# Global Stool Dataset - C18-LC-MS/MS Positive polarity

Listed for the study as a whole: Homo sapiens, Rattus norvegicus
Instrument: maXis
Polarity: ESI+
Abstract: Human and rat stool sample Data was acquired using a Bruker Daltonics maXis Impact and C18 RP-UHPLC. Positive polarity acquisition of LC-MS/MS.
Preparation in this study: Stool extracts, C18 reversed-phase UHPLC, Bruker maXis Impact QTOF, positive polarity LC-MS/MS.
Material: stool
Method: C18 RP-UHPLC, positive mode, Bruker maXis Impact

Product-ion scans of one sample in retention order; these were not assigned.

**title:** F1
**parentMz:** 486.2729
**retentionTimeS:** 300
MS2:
178.0976 [0.045]
180.1031 [0.069]
182.0928 [0.043]
196.1080 [0.158]
343.1779 [0.072]
345.1448 [0.034]
359.1970 [0.120]
360.1974 [0.033]
361.1885 [1.000]
362.1916 [0.166]
484.2958 [0.062]
486.2729 [0.243]

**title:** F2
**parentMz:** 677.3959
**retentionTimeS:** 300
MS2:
111.0442 [0.141]
131.0689 [0.121]
133.0863 [1.000]
155.0705 [0.176]
164.0717 [0.111]
168.1004 [0.141]
177.1123 [0.515]
180.1025 [0.528]
195.1227 [0.130]
199.0976 [0.223]
243.1234 [0.112]
283.1781 [0.125]
331.1748 [0.176]
371.1806 [0.122]
375.1958 [0.112]
674.3575 [0.253]
674.8687 [0.122]
675.3640 [0.149]

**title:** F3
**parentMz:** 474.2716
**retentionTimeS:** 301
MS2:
110.0713 [0.069]
126.0907 [0.072]
136.0860 [0.174]
166.0859 [0.094]
167.0891 [0.064]
168.1024 [0.099]
170.0936 [0.068]
180.1023 [0.332]
181.1051 [0.055]
182.0932 [1.000]
182.1282 [0.406]
183.0959 [0.142]
345.1803 [0.164]
346.1856 [0.406]
347.1852 [0.091]
471.2686 [0.255]
472.2689 [0.080]
474.2722 [0.107]

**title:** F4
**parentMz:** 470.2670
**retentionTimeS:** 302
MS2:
110.0717 [0.101]
126.0920 [0.039]
152.0711 [0.036]
156.0771 [0.159]
166.0871 [0.178]
178.0879 [0.037]
180.1021 [0.097]
182.0923 [0.033]
271.1463 [0.035]
285.1603 [0.086]
303.1702 [0.032]
343.1664 [0.055]
344.1736 [0.406]
345.1819 [1.000]
346.1853 [0.179]
468.3085 [0.069]
470.2667 [0.464]

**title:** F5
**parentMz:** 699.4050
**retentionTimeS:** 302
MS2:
131.0704 [0.151]
133.0860 [1.000]
155.0706 [0.143]
168.1023 [0.163]
175.0973 [0.155]
177.1119 [0.355]
180.1019 [0.524]
181.1047 [0.137]
243.1243 [0.181]
256.1185 [0.333]
287.1498 [0.146]
293.1879 [0.171]
303.1709 [0.174]
321.1811 [0.293]
381.2031 [0.513]
696.3732 [0.199]
696.8710 [0.179]
697.3769 [0.183]

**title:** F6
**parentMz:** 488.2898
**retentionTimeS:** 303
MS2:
110.0718 [0.054]
178.0986 [0.242]
180.1029 [0.046]
184.1086 [0.055]
196.1095 [1.000]
197.1119 [0.088]
488.2891 [0.189]

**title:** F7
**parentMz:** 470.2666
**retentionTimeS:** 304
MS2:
110.0720 [0.085]
126.0916 [0.046]
156.0770 [0.167]
166.0866 [0.132]
178.0871 [0.038]
180.1015 [0.170]
182.0931 [0.050]
271.1443 [0.040]
285.1602 [0.068]
303.1715 [0.037]
343.1667 [0.065]
344.1733 [0.233]
345.1818 [1.000]
346.1846 [0.169]
468.3084 [0.117]
470.2665 [0.510]

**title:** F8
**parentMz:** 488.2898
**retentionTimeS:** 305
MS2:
110.0721 [0.056]
178.0984 [0.262]
180.1021 [0.042]
184.1085 [0.054]
196.1095 [1.000]
197.1116 [0.096]
488.2890 [0.168]

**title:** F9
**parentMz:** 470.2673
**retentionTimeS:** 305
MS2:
126.0918 [0.030]
166.0866 [0.086]
180.1023 [0.043]
285.1603 [0.044]
344.1741 [0.056]
345.1833 [1.000]
346.1855 [0.181]
470.2682 [0.539]

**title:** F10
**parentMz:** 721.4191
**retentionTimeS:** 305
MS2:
133.0869 [1.000]
137.0598 [0.113]
155.0710 [0.159]
166.0861 [0.140]
168.1021 [0.206]
175.0993 [0.197]
177.1128 [0.436]
180.1024 [0.365]
221.1353 [0.131]
239.1498 [0.111]
243.1240 [0.103]
293.1862 [0.113]
305.1912 [0.105]
331.1770 [0.114]
481.2625 [0.104]
718.3847 [0.278]
718.8823 [0.182]
719.3885 [0.108]

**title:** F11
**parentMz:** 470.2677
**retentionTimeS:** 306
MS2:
126.0911 [0.047]
166.0862 [0.100]
180.1019 [0.048]
285.1602 [0.043]
344.1732 [0.056]
345.1829 [1.000]
346.1851 [0.208]
470.2672 [0.454]

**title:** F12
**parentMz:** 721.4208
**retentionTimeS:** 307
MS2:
126.0917 [0.204]
133.0863 [1.000]
134.0904 [0.181]
137.0594 [0.296]
155.0708 [0.253]
175.0979 [0.210]
177.1110 [0.514]
178.1159 [0.181]
180.1016 [0.497]
221.1358 [0.180]
243.1220 [0.291]
287.1473 [0.189]
303.1691 [0.176]
305.1865 [0.265]
321.1784 [0.190]
481.2698 [0.185]
718.3853 [0.559]
718.8836 [0.216]

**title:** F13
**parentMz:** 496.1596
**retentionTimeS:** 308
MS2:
126.0911 [0.118]
133.0868 [0.131]
137.0602 [0.164]
160.0516 [0.150]
168.1014 [0.097]
175.0756 [0.517]
180.1011 [0.462]
181.1026 [0.193]
187.0370 [0.097]
201.0524 [0.193]
206.0892 [0.153]
207.1137 [0.108]
219.0657 [0.109]
244.0974 [0.216]
259.0961 [1.000]
265.0853 [0.242]
297.1118 [0.237]
375.1931 [0.151]

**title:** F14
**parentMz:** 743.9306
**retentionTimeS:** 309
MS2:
133.0849 [0.993]
137.0587 [0.216]
155.0702 [0.253]
168.1025 [0.216]
177.1109 [1.000]
180.1005 [0.678]
195.1204 [0.221]
283.1735 [0.162]
305.1855 [0.151]
311.1366 [0.139]
316.1863 [0.136]
331.1738 [0.168]
353.1794 [0.196]
375.1994 [0.195]
419.2215 [0.176]
740.3939 [0.216]
740.8961 [0.133]
741.3929 [0.229]

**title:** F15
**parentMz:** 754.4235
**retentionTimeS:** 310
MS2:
133.0856 [0.501]
136.0728 [0.240]
177.1124 [0.306]
180.1009 [1.000]
181.1048 [0.301]
182.1147 [0.169]
293.1847 [0.213]
305.1534 [0.224]
305.1829 [0.333]
349.1804 [0.192]
393.2071 [0.258]
437.2357 [0.245]
468.2393 [0.199]
481.2601 [0.363]
525.2838 [0.188]
526.2941 [0.176]
569.3117 [0.355]
613.3428 [0.172]

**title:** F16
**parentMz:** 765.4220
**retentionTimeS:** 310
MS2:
111.0451 [0.091]
113.0599 [0.098]
131.0686 [0.092]
133.0860 [0.550]
155.0711 [0.133]
175.0946 [0.152]
177.1108 [0.278]
180.1019 [0.409]
221.1380 [0.087]
283.1735 [0.099]
287.1451 [0.097]
331.1743 [0.159]
349.1819 [0.091]
437.2401 [0.105]
762.4056 [0.239]
762.9000 [0.214]
763.4108 [0.134]
765.4133 [1.000]

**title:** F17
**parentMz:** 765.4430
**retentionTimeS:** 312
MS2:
116.0692 [0.213]
133.0858 [0.967]
155.0711 [0.250]
177.1112 [0.438]
180.1010 [1.000]
181.1055 [0.224]
221.1346 [0.191]
243.1223 [0.185]
283.1719 [0.189]
305.1840 [0.304]
313.1599 [0.174]
456.2548 [0.324]
457.2589 [0.202]
484.2783 [0.247]
593.3168 [0.177]
613.3406 [0.202]
762.8992 [0.243]
763.4068 [0.204]

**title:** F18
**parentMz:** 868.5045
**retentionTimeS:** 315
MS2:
173.0786 [0.008]
180.1031 [0.049]
181.1043 [0.008]
275.1728 [0.008]
293.1834 [0.008]
303.1757 [0.010]
305.1836 [0.019]
309.1775 [0.008]
345.1774 [0.008]
397.2188 [0.008]
420.2281 [0.014]
469.2550 [0.008]
500.2735 [0.023]
540.2607 [0.009]
593.3343 [0.008]
796.1425 [0.009]
866.4719 [0.008]
868.5060 [1.000]

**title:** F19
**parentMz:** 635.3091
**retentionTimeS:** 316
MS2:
180.1020 [0.037]
343.1297 [0.232]
344.1320 [0.040]
344.1742 [0.031]
510.2248 [1.000]
511.2279 [0.285]
512.2318 [0.064]
635.3082 [0.296]

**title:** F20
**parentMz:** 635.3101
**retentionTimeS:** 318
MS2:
180.1025 [0.091]
343.1302 [0.282]
344.1330 [0.041]
344.1744 [0.063]
450.2007 [0.035]
510.2253 [1.000]
511.2280 [0.336]
512.2317 [0.058]
635.3095 [0.281]

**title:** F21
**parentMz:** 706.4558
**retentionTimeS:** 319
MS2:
133.0878 [0.019]
162.0906 [0.022]
168.1018 [0.054]
177.1109 [0.029]
178.1181 [0.017]
180.1025 [0.288]
181.1077 [0.074]
229.1513 [0.024]
263.1357 [0.019]
293.1844 [0.019]
301.1668 [0.019]
303.1710 [0.037]
305.1852 [0.041]
331.1678 [0.019]
335.1979 [0.019]
344.1743 [0.019]
400.2263 [0.038]
706.4563 [1.000]

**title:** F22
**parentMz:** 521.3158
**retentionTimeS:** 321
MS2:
180.1040 [0.046]
271.1465 [0.449]
272.1543 [1.000]
273.1569 [0.196]
396.2311 [0.252]
397.2361 [0.151]
521.3160 [0.294]

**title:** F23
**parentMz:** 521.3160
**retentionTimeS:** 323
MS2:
180.1031 [0.118]
271.1455 [0.427]
272.1539 [1.000]
273.1573 [0.190]
396.2317 [0.304]
397.2357 [0.175]
398.2439 [0.059]
500.2793 [0.041]
521.3180 [0.303]

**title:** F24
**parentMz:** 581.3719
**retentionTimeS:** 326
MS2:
152.1084 [0.048]
166.0865 [0.031]
168.1008 [0.039]
180.1036 [0.180]
181.1042 [0.045]
303.1701 [0.032]
331.2031 [0.453]
332.2055 [0.090]
456.2884 [1.000]
457.2913 [0.291]
458.2942 [0.060]
581.3724 [0.667]

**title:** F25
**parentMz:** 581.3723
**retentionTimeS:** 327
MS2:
126.0916 [0.031]
152.1078 [0.074]
164.1069 [0.061]
166.1253 [0.041]
168.1019 [0.045]
180.1024 [0.139]
330.1928 [0.053]
331.2031 [0.445]
332.2048 [0.108]
456.2878 [1.000]
457.2910 [0.231]
458.2927 [0.059]
581.3716 [0.693]

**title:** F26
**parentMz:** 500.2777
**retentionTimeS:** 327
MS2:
126.0930 [0.093]
146.0606 [0.110]
166.0869 [0.228]
168.1028 [0.300]
180.1024 [1.000]
181.1049 [0.170]
194.0845 [0.082]
196.0982 [0.108]
206.0818 [0.132]
206.1174 [0.448]
210.1181 [0.149]
293.1881 [0.118]
317.1168 [0.090]
317.1862 [0.090]
331.1090 [0.100]
345.1471 [0.118]
375.1941 [0.167]
376.1908 [0.081]

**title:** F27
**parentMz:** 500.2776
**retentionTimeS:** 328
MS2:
126.0913 [0.210]
150.0922 [0.107]
153.0556 [0.091]
160.0767 [0.094]
166.0871 [0.189]
168.1034 [0.229]
180.1017 [1.000]
181.1062 [0.138]
188.0720 [0.107]
206.1173 [0.348]
210.1124 [0.157]
291.1744 [0.094]
293.1891 [0.090]
359.1612 [0.163]
360.1611 [0.100]
361.1382 [0.135]
375.1921 [0.203]
497.2437 [0.095]

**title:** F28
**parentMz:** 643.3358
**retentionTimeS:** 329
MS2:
168.1014 [0.328]
180.1021 [1.000]
295.1646 [0.673]
303.1704 [0.279]
343.1673 [0.624]
344.1696 [0.439]
377.1725 [0.275]
391.1657 [0.250]
393.1677 [0.217]
466.2374 [0.291]
468.2498 [0.452]
484.2440 [0.209]
500.2404 [0.327]
502.2557 [0.481]
516.2548 [0.400]
517.2253 [0.331]
518.2512 [0.405]
641.3389 [0.418]

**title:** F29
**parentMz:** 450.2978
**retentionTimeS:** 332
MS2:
110.0721 [0.259]
126.0908 [0.084]
128.0708 [0.182]
150.0931 [0.046]
156.0772 [0.157]
168.1021 [0.096]
180.1025 [0.304]
219.1519 [0.046]
255.2111 [0.044]
273.2224 [0.070]
276.1700 [0.050]
294.1830 [0.098]
404.2899 [0.199]
405.2963 [0.054]
430.3329 [1.000]
431.3361 [0.391]
432.3382 [0.077]
450.2957 [0.551]

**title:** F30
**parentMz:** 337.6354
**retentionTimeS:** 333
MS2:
107.0726 [0.194]
126.0921 [0.150]
136.0760 [0.994]
180.1029 [0.329]
204.0607 [0.173]
205.0712 [0.514]
206.0773 [0.165]
236.0362 [1.000]
240.1123 [0.326]
241.1182 [0.147]
242.1267 [0.192]
258.0670 [0.172]
270.0698 [0.503]
271.0745 [0.297]
272.0853 [0.760]
273.0902 [0.244]
286.1021 [0.199]
330.0880 [0.200]

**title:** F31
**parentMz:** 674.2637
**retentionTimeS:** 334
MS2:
166.0859 [0.100]
180.1022 [0.431]
205.0721 [0.115]
228.0883 [0.106]
273.1614 [0.127]
291.1697 [0.099]
324.1086 [0.105]
368.0687 [0.217]
370.0825 [0.168]
430.3328 [0.194]
478.1050 [0.271]
500.2411 [0.288]
518.2508 [0.372]
519.2551 [0.115]
535.1631 [0.241]
549.1783 [1.000]
550.1818 [0.302]
674.2629 [0.953]

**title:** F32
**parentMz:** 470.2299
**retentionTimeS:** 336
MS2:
162.0920 [0.032]
166.0508 [0.036]
180.1021 [0.157]
345.1456 [1.000]
346.1487 [0.223]
347.1064 [0.043]

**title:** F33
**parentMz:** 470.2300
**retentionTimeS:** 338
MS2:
108.0787 [0.054]
120.0815 [0.054]
126.0916 [0.071]
139.0384 [0.045]
147.1176 [0.046]
150.0922 [0.073]
162.0931 [0.061]
164.0682 [0.070]
166.0864 [0.096]
168.1016 [0.144]
180.1007 [0.547]
181.1029 [0.055]
345.1448 [1.000]
346.1452 [0.241]
347.1060 [0.225]
347.1540 [0.080]
348.1103 [0.047]
348.1506 [0.048]

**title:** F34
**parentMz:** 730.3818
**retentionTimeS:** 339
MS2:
150.0907 [0.276]
166.0907 [0.175]
168.1037 [0.204]
180.1017 [0.970]
194.1190 [0.169]
206.0827 [0.330]
275.1754 [0.381]
293.1875 [0.249]
303.1714 [0.201]
305.1875 [0.212]
382.1746 [0.369]
425.2067 [0.194]
438.1994 [0.248]
477.2324 [0.288]
507.2625 [0.381]
712.3687 [0.174]
728.3706 [0.287]
730.3828 [1.000]

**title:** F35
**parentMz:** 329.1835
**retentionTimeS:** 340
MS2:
105.0691 [0.059]
108.0794 [0.074]
122.0978 [0.106]
123.0995 [0.053]
141.0684 [0.054]
148.0727 [0.086]
163.0860 [0.052]
180.1024 [0.053]
182.1173 [0.227]
183.1182 [0.064]
184.0646 [0.058]
204.1031 [0.069]
211.1167 [0.070]
220.0638 [0.074]
224.0553 [0.052]
238.0754 [0.072]
239.0781 [0.055]
329.1849 [1.000]

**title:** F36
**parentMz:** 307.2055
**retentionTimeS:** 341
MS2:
108.0810 [0.041]
122.0979 [0.633]
123.1009 [0.076]
126.0915 [0.053]
136.1124 [0.047]
164.1077 [0.204]
182.1192 [1.000]
183.1215 [0.122]
247.1813 [0.204]

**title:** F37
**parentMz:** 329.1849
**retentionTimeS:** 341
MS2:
105.0714 [0.029]
108.0442 [0.029]
122.0972 [0.119]
136.0411 [0.060]
148.0726 [0.108]
180.1014 [0.043]
182.1172 [0.178]
183.1205 [0.073]
193.0718 [0.030]
204.1010 [0.070]
220.0645 [0.079]
221.0682 [0.060]
224.0553 [0.032]
226.0794 [0.029]
238.0751 [0.058]
256.0865 [0.034]
270.1177 [0.031]
329.1840 [1.000]

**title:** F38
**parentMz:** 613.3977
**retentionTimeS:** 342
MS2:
122.0968 [0.080]
164.1073 [0.077]
182.1191 [1.000]
183.1214 [0.117]
247.1816 [0.282]
248.1841 [0.043]
289.1915 [0.061]
307.2039 [0.910]
308.2059 [0.176]

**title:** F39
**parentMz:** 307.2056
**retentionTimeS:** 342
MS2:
108.0813 [0.037]
122.0978 [0.633]
123.1008 [0.080]
126.0917 [0.048]
136.1126 [0.047]
164.1075 [0.162]
182.1190 [1.000]
183.1217 [0.107]
247.1815 [0.172]

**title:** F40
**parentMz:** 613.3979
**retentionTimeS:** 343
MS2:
122.0967 [0.073]
164.1075 [0.072]
180.1021 [0.046]
182.1186 [1.000]
183.1212 [0.103]
247.1812 [0.226]
248.1841 [0.036]
289.1913 [0.046]
307.2031 [0.805]
308.2060 [0.143]

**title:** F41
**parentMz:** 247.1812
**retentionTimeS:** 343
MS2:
64.0532 [0.120]
97.0780 [0.118]
107.0729 [0.152]
120.0786 [0.188]
121.0883 [0.263]
122.0948 [0.297]
134.0465 [0.322]
142.0785 [0.118]
149.8855 [0.128]
159.1026 [0.117]
165.0260 [0.156]
171.1178 [0.120]
172.0969 [0.133]
175.1166 [0.141]
182.0484 [1.000]
215.0980 [0.122]
222.1575 [0.120]
232.0753 [0.118]

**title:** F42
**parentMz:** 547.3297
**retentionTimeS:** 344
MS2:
180.1026 [0.041]
225.1391 [0.048]
271.1447 [0.082]
272.1528 [0.310]
273.1565 [0.062]
297.1607 [0.321]
298.1687 [1.000]
299.1714 [0.201]
420.2297 [0.036]
421.2342 [0.030]
422.2447 [0.634]
423.2495 [0.228]
424.2525 [0.043]
545.3140 [0.040]
547.3292 [0.555]

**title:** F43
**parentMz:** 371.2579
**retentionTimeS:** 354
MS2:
119.0836 [0.449]
120.0808 [0.473]
126.0899 [0.554]
131.0852 [0.467]
133.0984 [0.479]
145.0987 [0.659]
161.1312 [0.671]
166.0881 [0.704]
168.0998 [0.449]
171.1183 [0.401]
180.1017 [0.973]
199.1142 [0.398]
211.1455 [0.521]
213.1684 [0.500]
216.1939 [0.590]
236.0338 [0.446]
334.2364 [0.515]
355.2609 [1.000]

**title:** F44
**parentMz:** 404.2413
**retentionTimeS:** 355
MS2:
108.0803 [0.375]
110.0703 [0.179]
126.0915 [0.317]
150.0910 [0.315]
162.1023 [0.230]
166.0867 [0.137]
168.1014 [1.000]
169.1044 [0.139]
180.1015 [0.352]
211.1196 [0.125]
225.1349 [0.252]
260.1282 [0.159]
301.1561 [0.128]
327.1823 [0.262]
345.1878 [0.220]
373.1850 [0.174]
390.2135 [0.743]
391.2145 [0.177]

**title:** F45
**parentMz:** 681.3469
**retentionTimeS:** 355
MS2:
168.1016 [0.336]
180.1018 [0.397]
181.1044 [0.124]
194.1168 [0.227]
222.1119 [0.159]
229.1345 [0.437]
285.1122 [0.123]
293.1838 [0.255]
327.1223 [0.247]
327.1668 [0.120]
329.1823 [0.355]
338.1253 [0.125]
345.1419 [0.123]
389.1232 [0.255]
391.1832 [0.130]
549.2942 [0.130]
649.3170 [0.216]
681.3453 [1.000]

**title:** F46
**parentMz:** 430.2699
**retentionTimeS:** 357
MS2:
108.0799 [0.141]
112.0738 [0.114]
126.0920 [0.124]
134.0964 [0.586]
144.0995 [0.113]
155.1063 [0.103]
166.0863 [0.155]
168.1013 [0.301]
180.1017 [1.000]
272.1853 [0.103]
276.1244 [0.145]
287.1753 [0.135]
288.1571 [0.152]
293.2086 [0.102]
300.1238 [0.131]
305.1849 [0.174]
414.3363 [0.877]
415.3375 [0.171]

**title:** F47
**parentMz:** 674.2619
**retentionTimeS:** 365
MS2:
126.0916 [0.076]
180.1008 [0.395]
236.0343 [0.101]
303.1703 [0.102]
305.1840 [0.091]
344.1701 [0.087]
370.0821 [0.176]
377.1711 [0.080]
477.1563 [0.084]
478.1036 [0.464]
479.1079 [0.136]
480.1151 [0.163]
535.1638 [0.097]
547.2605 [0.084]
549.1775 [1.000]
550.1792 [0.292]
551.1805 [0.128]
674.2624 [0.818]

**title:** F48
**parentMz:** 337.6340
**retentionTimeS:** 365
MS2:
107.0710 [0.187]
126.0910 [0.178]
136.0754 [0.542]
204.0646 [0.125]
205.0711 [0.540]
206.0717 [0.132]
236.0340 [1.000]
238.0960 [0.163]
240.1128 [0.265]
241.1191 [0.141]
242.1309 [0.290]
243.0756 [0.178]
245.0895 [0.119]
270.0688 [0.399]
272.0836 [0.526]
273.0905 [0.248]
286.0984 [0.212]
330.0930 [0.192]

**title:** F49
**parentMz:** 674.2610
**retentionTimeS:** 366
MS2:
168.1009 [0.092]
180.1014 [0.358]
181.1047 [0.112]
205.0687 [0.075]
206.0808 [0.072]
303.1688 [0.114]
314.1404 [0.079]
370.0808 [0.155]
377.1721 [0.108]
477.1560 [0.089]
478.1031 [0.612]
479.1059 [0.157]
480.1137 [0.167]
502.2539 [0.144]
535.1627 [0.145]
549.1769 [1.000]
550.1795 [0.321]
674.2600 [0.753]

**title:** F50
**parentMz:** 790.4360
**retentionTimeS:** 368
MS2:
168.0999 [0.145]
180.1022 [0.580]
303.1679 [0.169]
305.1847 [0.166]
343.1648 [1.000]
344.1660 [0.335]
466.2313 [0.184]
468.2472 [0.467]
469.2491 [0.122]
496.2878 [0.139]
508.2427 [0.311]
595.3453 [0.126]
633.3251 [0.418]
634.3309 [0.196]
758.4104 [0.634]
759.4128 [0.236]
787.4434 [0.132]
790.4362 [0.154]

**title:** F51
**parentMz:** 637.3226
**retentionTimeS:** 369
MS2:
166.0848 [0.078]
168.1007 [0.135]
180.1015 [1.000]
181.1045 [0.208]
202.0815 [0.068]
222.1120 [0.073]
303.1683 [0.439]
305.1823 [0.074]
327.1679 [0.082]
331.1608 [0.289]
343.1645 [0.261]
344.1703 [0.206]
345.1447 [0.181]
347.1572 [0.351]
349.1654 [0.082]
468.2466 [0.085]
478.1901 [0.077]
635.3427 [0.099]

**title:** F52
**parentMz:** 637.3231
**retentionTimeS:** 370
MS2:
126.0922 [0.060]
156.0748 [0.098]
168.0665 [0.061]
168.1041 [0.075]
180.1010 [1.000]
181.1043 [0.065]
273.1606 [0.059]
291.1727 [0.095]
293.1864 [0.068]
303.1704 [0.281]
304.1737 [0.072]
327.1693 [0.063]
331.1606 [0.097]
343.1649 [0.155]
344.1710 [0.244]
345.1441 [0.069]
347.1579 [0.277]
464.2130 [0.119]

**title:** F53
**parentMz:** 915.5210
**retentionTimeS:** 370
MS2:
155.0689 [0.176]
180.1008 [0.698]
293.1862 [0.269]
303.1679 [0.229]
305.1859 [0.204]
343.1637 [0.293]
468.2448 [0.547]
591.3199 [0.427]
592.3193 [0.195]
593.3331 [0.636]
594.3387 [0.443]
595.3459 [0.218]
633.3290 [0.629]
758.4109 [1.000]
759.4107 [0.597]
883.4965 [0.765]
884.4955 [0.346]
915.5193 [0.251]

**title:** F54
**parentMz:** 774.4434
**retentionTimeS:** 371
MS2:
168.1032 [0.031]
180.1012 [0.211]
181.1037 [0.026]
343.1631 [0.027]
345.1790 [0.097]
357.1808 [0.710]
358.1845 [0.166]
359.1843 [0.026]
361.1516 [0.027]
468.1657 [0.049]
470.2645 [0.068]
482.2635 [0.185]
483.2661 [0.064]
649.3579 [0.669]
650.3611 [0.257]
651.3638 [0.065]
772.4235 [0.030]
774.4428 [1.000]

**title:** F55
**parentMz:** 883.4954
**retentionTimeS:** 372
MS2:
180.1014 [0.346]
290.1364 [0.092]
297.1600 [0.096]
298.1642 [0.120]
305.1896 [0.091]
422.2393 [0.133]
466.2343 [0.240]
589.2985 [0.313]
589.3333 [0.180]
590.3423 [0.221]
591.3166 [0.801]
592.3188 [0.353]
593.3273 [0.171]
595.3500 [0.153]
714.4191 [0.092]
758.4131 [0.096]
881.4792 [0.203]
883.4943 [1.000]

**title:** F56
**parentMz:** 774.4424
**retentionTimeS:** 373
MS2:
126.0914 [0.058]
168.1011 [0.058]
180.1018 [0.346]
181.1051 [0.064]
345.1783 [0.089]
357.1803 [0.692]
358.1850 [0.238]
359.1878 [0.047]
468.1633 [0.082]
469.1655 [0.088]
470.2658 [0.104]
471.2621 [0.055]
482.2625 [0.183]
483.2664 [0.061]
649.3583 [0.698]
650.3604 [0.247]
651.3655 [0.062]
774.4421 [1.000]

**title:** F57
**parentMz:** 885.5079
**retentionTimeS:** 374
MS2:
180.1003 [0.169]
343.1634 [0.097]
344.1625 [0.052]
466.2314 [0.168]
467.2348 [0.084]
468.2462 [0.093]
591.3161 [0.577]
592.3182 [0.260]
593.3265 [0.103]
595.3464 [0.051]
634.3341 [0.098]
758.4111 [0.107]
759.4221 [0.080]
760.4296 [0.175]
761.4277 [0.060]
882.4774 [0.074]
883.4957 [0.424]
885.5085 [1.000]

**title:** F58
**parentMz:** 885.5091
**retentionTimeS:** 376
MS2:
180.1017 [0.098]
343.1665 [0.120]
344.1682 [0.049]
466.2333 [0.230]
467.2356 [0.080]
468.2463 [0.060]
590.3445 [0.042]
591.3168 [0.615]
592.3184 [0.241]
593.3245 [0.101]
634.3355 [0.042]
758.4104 [0.052]
759.4174 [0.053]
760.4235 [0.178]
761.4268 [0.074]
881.4761 [0.049]
883.4954 [0.342]
885.5118 [1.000]

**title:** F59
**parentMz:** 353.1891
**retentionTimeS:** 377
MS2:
107.0732 [0.046]
108.0798 [0.061]
124.0738 [0.130]
126.0914 [0.052]
134.0973 [0.052]
138.0919 [0.139]
162.0905 [0.088]
166.0873 [0.216]
168.0987 [0.059]
180.1013 [1.000]
181.1051 [0.131]
205.0672 [0.060]
228.1044 [0.115]
232.1294 [0.043]
245.1640 [0.138]
278.1043 [0.061]
279.1170 [0.058]
305.1880 [0.063]

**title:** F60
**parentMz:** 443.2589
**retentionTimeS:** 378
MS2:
108.0801 [0.061]
122.0955 [0.092]
126.0912 [0.233]
150.0913 [0.142]
166.0848 [0.146]
168.1014 [0.252]
180.1021 [0.105]
225.1338 [0.045]
258.1481 [0.050]
287.1396 [0.060]
297.1595 [0.053]
301.1501 [0.066]
318.1694 [0.126]
325.1558 [0.057]
331.1625 [0.048]
343.1643 [1.000]
344.1679 [0.235]
380.7177 [0.051]

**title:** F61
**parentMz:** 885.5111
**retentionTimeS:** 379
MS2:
180.1015 [0.077]
343.1656 [0.265]
344.1690 [0.064]
456.2468 [0.028]
466.2331 [0.065]
467.2350 [0.031]
468.2489 [0.246]
469.2522 [0.081]
591.3173 [0.165]
592.3183 [0.077]
593.3311 [0.204]
594.3345 [0.061]
758.4100 [0.052]
759.4144 [0.041]
760.4263 [0.182]
761.4301 [0.089]
883.4963 [0.246]
885.5110 [1.000]

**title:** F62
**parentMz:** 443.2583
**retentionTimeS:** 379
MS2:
108.0791 [0.095]
119.0844 [0.049]
122.0962 [0.073]
126.0911 [0.416]
150.0906 [0.084]
152.0685 [0.051]
166.0854 [0.054]
168.1001 [0.167]
180.1019 [0.223]
283.1420 [0.047]
285.1564 [0.049]
298.1643 [0.045]
318.1678 [0.118]
326.1595 [0.052]
343.1647 [1.000]
344.1678 [0.266]
345.1716 [0.091]
436.2224 [0.049]

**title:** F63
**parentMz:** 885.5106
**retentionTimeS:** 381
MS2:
180.1019 [0.056]
343.1647 [0.251]
344.1679 [0.050]
456.2494 [0.032]
466.2335 [0.054]
468.2480 [0.254]
469.2517 [0.088]
591.3163 [0.086]
592.3212 [0.048]
593.3317 [0.165]
594.3336 [0.063]
635.3403 [0.033]
758.4087 [0.036]
759.4146 [0.036]
760.4270 [0.236]
761.4283 [0.112]
883.4948 [0.178]
885.5107 [1.000]

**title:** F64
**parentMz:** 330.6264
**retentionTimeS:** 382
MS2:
107.0725 [0.110]
126.0914 [0.143]
136.0753 [0.421]
204.0628 [0.080]
205.0700 [0.385]
227.1046 [0.071]
236.0350 [0.759]
237.0372 [0.125]
238.0972 [0.404]
239.1005 [0.076]
240.1126 [0.905]
241.1154 [0.150]
258.0687 [0.160]
259.0729 [0.141]
270.0691 [1.000]
271.0755 [0.474]
272.0831 [0.312]
273.0865 [0.096]

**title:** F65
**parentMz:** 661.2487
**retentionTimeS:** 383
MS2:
180.1022 [0.079]
236.0344 [0.209]
240.1130 [0.217]
270.0692 [0.200]
271.0759 [0.133]
300.1339 [0.343]
365.1962 [0.186]
395.1527 [0.131]
425.2174 [0.226]
475.1407 [0.290]
501.1738 [0.108]
502.1801 [0.120]
535.1615 [0.734]
536.1638 [0.147]
600.2239 [0.453]
601.2256 [0.149]
642.2332 [0.101]
661.2482 [1.000]

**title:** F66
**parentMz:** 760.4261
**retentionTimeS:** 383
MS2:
180.1012 [0.059]
343.1653 [1.000]
344.1679 [0.214]
345.1712 [0.047]
456.2480 [0.044]
468.2484 [0.307]
469.2514 [0.102]
472.2547 [0.031]
760.4272 [0.260]

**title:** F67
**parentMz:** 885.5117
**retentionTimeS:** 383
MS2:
180.1014 [0.123]
343.1650 [0.221]
344.1678 [0.046]
456.2481 [0.089]
457.2503 [0.026]
466.2329 [0.032]
468.2495 [0.494]
469.2524 [0.113]
581.3323 [0.079]
591.3165 [0.043]
593.3327 [0.450]
594.3354 [0.175]
595.3397 [0.041]
760.4276 [0.249]
761.4305 [0.113]
762.4332 [0.029]
883.4944 [0.086]
885.5128 [1.000]

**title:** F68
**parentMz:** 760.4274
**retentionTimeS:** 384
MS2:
180.1014 [0.083]
343.1656 [1.000]
344.1684 [0.202]
345.1700 [0.031]
456.2490 [0.047]
468.2487 [0.338]
469.2513 [0.111]
472.2580 [0.041]
760.4277 [0.278]

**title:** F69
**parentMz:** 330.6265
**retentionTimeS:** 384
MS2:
106.0647 [0.095]
107.0730 [0.175]
126.0903 [0.101]
136.0749 [0.413]
204.0621 [0.080]
205.0709 [0.308]
225.0891 [0.081]
227.1046 [0.076]
236.0349 [0.760]
237.0393 [0.074]
238.0961 [0.442]
240.1132 [0.843]
241.1163 [0.173]
258.0692 [0.198]
270.0691 [1.000]
271.0742 [0.591]
272.0836 [0.220]
300.1346 [0.093]

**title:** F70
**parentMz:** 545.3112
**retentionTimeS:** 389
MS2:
166.0834 [0.038]
168.1012 [0.074]
180.1013 [0.103]
253.1334 [0.158]
254.1352 [0.033]
255.1483 [0.037]
303.1725 [0.096]
304.1712 [0.043]
404.1959 [0.141]
405.2020 [0.062]
406.2114 [0.167]
407.2165 [0.054]
419.2177 [0.106]
420.2277 [0.491]
421.2316 [0.215]
422.2396 [0.194]
423.2459 [0.034]
545.3120 [1.000]

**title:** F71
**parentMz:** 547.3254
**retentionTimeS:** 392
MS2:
126.0907 [0.093]
130.0860 [0.081]
168.1013 [0.203]
180.1006 [0.437]
192.1016 [0.090]
253.1319 [0.169]
254.1377 [0.077]
298.1667 [0.097]
300.1799 [0.133]
303.1683 [0.092]
404.1942 [0.111]
406.2093 [0.131]
407.2136 [0.099]
420.2266 [0.411]
421.2314 [0.114]
422.2421 [0.243]
545.3118 [0.379]
547.3267 [1.000]

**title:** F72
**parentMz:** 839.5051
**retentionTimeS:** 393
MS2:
180.1014 [0.174]
194.1167 [0.143]
297.1604 [0.073]
298.1665 [0.134]
319.2004 [0.055]
422.2433 [0.527]
423.2477 [0.176]
424.2552 [0.084]
521.3120 [0.135]
545.3113 [0.124]
547.3268 [1.000]
548.3288 [0.297]
549.3372 [0.112]
589.3394 [0.116]
590.3441 [0.174]
714.4218 [0.156]
715.4265 [0.142]
839.5057 [0.962]

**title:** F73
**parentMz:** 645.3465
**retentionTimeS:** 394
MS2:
126.0929 [0.052]
150.0902 [0.052]
166.0843 [0.098]
168.1020 [0.053]
180.1015 [1.000]
181.1050 [0.146]
278.1370 [0.042]
303.1699 [0.155]
305.1852 [0.107]
342.2163 [0.047]
350.1867 [0.049]
351.1860 [0.052]
355.1648 [0.063]
375.1358 [0.041]
384.2256 [0.045]
402.2388 [0.038]
500.2229 [0.070]
501.2226 [0.062]

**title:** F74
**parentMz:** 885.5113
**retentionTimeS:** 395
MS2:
180.1011 [0.104]
289.1528 [0.045]
301.1536 [0.164]
302.1578 [0.035]
305.1857 [0.034]
343.1644 [0.206]
344.1673 [0.064]
468.2482 [0.240]
469.2520 [0.092]
593.3328 [1.000]
594.3353 [0.364]
595.3397 [0.093]
760.4279 [0.089]
761.4286 [0.056]
885.5104 [0.218]
